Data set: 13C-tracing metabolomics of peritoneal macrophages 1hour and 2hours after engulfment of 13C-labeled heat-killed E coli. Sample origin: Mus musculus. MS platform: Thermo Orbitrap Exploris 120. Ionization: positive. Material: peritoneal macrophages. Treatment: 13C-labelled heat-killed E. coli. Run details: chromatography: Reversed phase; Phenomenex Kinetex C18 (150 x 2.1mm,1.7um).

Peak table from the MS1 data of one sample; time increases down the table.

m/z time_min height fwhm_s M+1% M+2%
184.961 1.61 5.2e4 45 - -
303.884 1.61 4.6e4 52 - -
202.078 1.62 7.6e5 4 - -
88.112 1.62 4.2e4 7 - -
186.956 1.62 7.8e5 47 5 -
224.989 1.62 5.7e4 53 - -
204.967 1.64 1.3e5 43 - -
199.988 1.65 3.4e5 22 - -
194.118 1.65 2.7e5 2 11 -
102.128 1.65 2.2e5 4 6 -
210.112 1.66 6.9e4 2 - -
227.983 1.66 5.2e4 19 - -
223.108 1.66 5.8e4 2 - -
304.892 1.66 4.9e4 48 - -
237.123 1.67 5.9e4 2 - -
203.139 1.67 1.1e5 3 10 -
173.078 1.67 6.1e4 3 - -
189.123 1.67 4.8e4 2 - -
233.150 1.68 1.2e5 2 - -
178.123 1.68 4.5e4 2 - -
243.183 1.69 1.6e5 1 29 -
256.850 1.69 1.0e5 1 42 -
261.145 1.69 7.1e4 2 - -
384.772 1.69 6.1e4 1 - -
302.196 1.69 4.1e4 1 - -
710.078 1.70 8.8e5 1 - -
709.935 1.70 8.6e5 1 - -
81.521 1.70 7.1e5 14 - -
828.090 1.70 6.9e5 1 75 -
679.067 1.70 6.3e5 1 - -
827.923 1.70 5.6e5 1 136 -
792.078 1.70 5.3e5 1 49 -
679.210 1.70 5.1e5 1 - -
679.354 1.70 5.1e5 1 - -
678.924 1.70 4.8e5 1 - -
791.910 1.70 4.1e5 1 73 -
681.213 1.70 4.0e5 1 - -
794.413 1.70 3.8e5 1 76 -
681.069 1.70 3.7e5 1 - -
710.365 1.70 3.6e5 1 - -
